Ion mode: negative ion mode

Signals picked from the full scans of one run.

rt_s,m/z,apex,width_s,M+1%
382,304.791,1.6e1,8,-
384,140.900,2.0e1,17,-
387,164.897,3.0e1,10,-
392,156.895,4.8e1,92,-
394,146.898,3.3e1,69,-
395,148.902,1.8e1,6,-
399,164.896,3.6e1,9,-
399,270.865,2.0e1,6,-
400,248.940,2.0e1,8,-
401,143.896,1.8e1,9,-
401,102.944,1.8e1,9,-
403,146.902,3.1e1,8,-
405,246.940,1.8e1,30,-
408,250.944,1.7e1,16,-
411,444.138,2.9e1,10,-
415,305.786,1.8e1,7,-
415,137.008,1.6e1,7,-
422,122.970,3.4e1,58,-
425,143.900,2.1e1,40,-
428,159.894,4.1e1,73,-
432,158.892,3.3e1,54,-
433,164.895,3.8e1,38,-
435,143.896,1.8e1,18,-
437,250.941,1.8e1,7,-
440,162.895,5.7e1,7,-
442,164.891,3.0e1,8,-
442,146.899,2.9e1,57,-
443,159.892,3.4e1,11,-
445,178.844,1.7e1,10,-
448,246.934,1.8e1,10,-
454,143.900,2.0e1,18,-
459,160.893,4.7e1,186,-
467,176.853,1.7e1,21,-
469,115.922,2.6e1,82,-
471,102.951,1.9e1,5,-
478,158.894,3.0e1,54,-
478,117.928,1.6e1,14,-
479,146.895,2.2e1,7,-
480,100.935,1.8e1,33,-
481,164.892,3.0e1,8,-
491,164.895,3.6e1,67,-
493,144.892,2.0e1,9,-
494,156.896,4.1e1,79,-
495,100.968,8.0e1,599,-
496,200.896,1.7e1,20,-
498,159.892,3.8e1,17,-
498,161.893,3.2e1,28,-
498,156.894,3.1e1,17,-
503,115.921,2.8e1,10,-
504,137.011,1.6e1,8,-
505,159.894,3.9e1,41,-
508,176.851,1.6e1,13,-
514,164.891,3.4e1,19,-
515,156.896,3.7e1,9,-
515,143.897,1.8e1,33,-
516,115.920,2.5e1,8,-
518,200.892,1.9e1,12,-
518,174.863,1.8e1,12,-
521,164.895,3.1e1,9,-
525,158.892,2.5e1,7,-
541,161.892,2.4e1,4,-
543,200.892,2.1e1,16,-
544,531.084,2.2e1,15,-
548,530.089,5.5e1,19,-
548,146.899,3.4e1,30,-
549,159.893,3.6e1,19,-
550,144.898,1.7e1,4,-
561,143.899,2.3e1,25,-
562,140.899,1.6e1,21,-
565,159.893,3.5e1,20,-
565,156.896,3.2e1,38,-
565,164.897,3.1e1,8,-
565,200.894,2.1e1,19,-
568,146.900,2.5e1,22,-
572,161.894,2.5e1,5,-
579,200.891,2.6e1,14,-
581,174.864,2.0e1,28,-
583,144.893,2.8e1,13,-
583,368.974,2.5e1,14,-
584,143.896,1.7e1,12,-
586,158.891,2.2e1,10,-
587,156.895,3.6e1,32,-
588,102.947,2.1e1,5,-
591,164.895,3.0e1,48,-
596,159.895,3.2e1,20,-
597,174.868,1.7e1,8,-
600,140.899,1.7e1,18,-
601,161.894,2.6e1,11,-
601,143.899,1.7e1,54,-
602,144.895,2.5e1,29,-
608,100.934,2.0e1,41,-
609,115.921,4.1e1,77,-
609,174.863,1.6e1,10,-
612,158.892,2.7e1,37,-
613,161.897,1.9e1,6,-
613,142.892,1.7e1,21,-
618,156.897,2.7e1,27,-
618,146.898,2.4e1,49,-
618,161.891,2.2e1,7,-
618,117.932,1.8e1,15,-
624,102.942,2.0e1,10,-
625,115.923,3.7e1,20,-
625,200.891,2.7e1,11,-
625,176.855,1.8e1,6,-
626,174.863,1.8e1,22,-
631,160.892,3.4e1,135,-
635,156.894,2.9e1,35,-
635,200.895,2.7e1,20,-
642,161.893,2.4e1,13,-
644,159.893,2.8e1,20,-
647,146.900,2.7e1,18,-
648,115.920,4.4e1,15,-
652,164.894,3.0e1,30,-
653,161.893,2.3e1,18,-
657,140.899,1.7e1,14,-
660,156.894,2.4e1,49,-
660,158.894,1.9e1,27,-
664,200.895,3.0e1,13,-
665,158.896,1.6e1,6,-
674,115.921,4.4e1,35,-
677,146.897,2.2e1,22,-
677,161.893,1.8e1,9,-
680,160.896,2.4e1,18,-
684,174.866,1.8e1,29,-
688,144.888,2.0e1,18,-
691,200.895,2.7e1,23,-
696,158.892,2.0e1,38,-
699,161.892,1.7e1,9,-
700,146.900,1.7e1,27,-
701,159.894,2.7e1,52,-
701,144.892,2.2e1,5,-
708,265.149,4.1e1,22,-
713,156.894,1.8e1,9,-
716,200.893,3.7e1,28,-
716,164.894,2.1e1,20,-
716,485.284,1.7e1,10,-
717,100.936,2.4e1,14,-
717,164.897,1.7e1,12,-
718,159.892,2.9e1,6,-
719,176.852,1.7e1,9,-
720,100.933,2.6e1,37,-
720,156.896,2.1e1,6,-
721,161.893,2.1e1,50,-
723,159.894,2.1e1,12,-
730,485.275,1.7e1,4,-
733,146.900,2.0e1,8,-
736,100.934,2.8e1,52,-
738,164.891,1.8e1,11,-
740,156.895,2.2e1,47,-
747,100.933,2.2e1,8,-
749,486.294,1.8e1,8,-
749,158.891,1.7e1,20,-
750,159.894,2.3e1,29,-
751,164.895,2.0e1,9,-
756,144.892,1.9e1,20,-
757,117.929,1.6e1,23,-
758,200.891,3.6e1,45,-
759,164.892,2.3e1,10,-
760,146.897,1.8e1,24,-
762,485.284,8.6e1,33,46
770,144.886,1.7e1,9,-
771,200.894,2.7e1,8,-
773,200.898,3.1e1,7,-
774,117.929,1.7e1,12,-
778,161.891,1.6e1,20,-
785,311.172,1.6e1,22,-
789,164.894,2.3e1,22,-
789,309.177,1.8e1,10,-
792,200.893,4.0e1,45,18
793,309.177,1.8e1,10,-
794,144.888,2.2e1,9,-
795,100.934,3.2e1,20,-
799,518.970,1.9e1,16,-
800,144.895,1.8e1,8,-
801,146.897,1.8e1,8,-
802,117.931,1.7e1,13,-
806,485.277,1.8e1,7,-
808,156.896,2.1e1,15,-
816,164.892,1.9e1,27,-
817,122.970,2.5e1,20,-
817,117.926,1.7e1,10,-
822,159.894,2.0e1,34,-
824,176.854,1.8e1,12,-
826,160.891,2.1e1,12,-
827,200.895,3.1e1,5,-
828,117.927,1.9e1,14,-
831,156.898,1.6e1,31,-
832,200.891,2.8e1,6,-
835,160.895,2.1e1,10,-
835,144.886,1.8e1,9,-
836,156.894,1.7e1,7,-
837,112.985,1.9e1,29,-
840,223.025,1.8e1,4,-
843,736.499,1.9e1,13,-
844,200.891,2.8e1,16,-
845,164.895,1.7e1,14,-
849,134.896,1.7e1,17,-
852,112.985,1.7e1,12,-
853,736.485,2.1e1,17,-
853,161.892,1.9e1,20,-
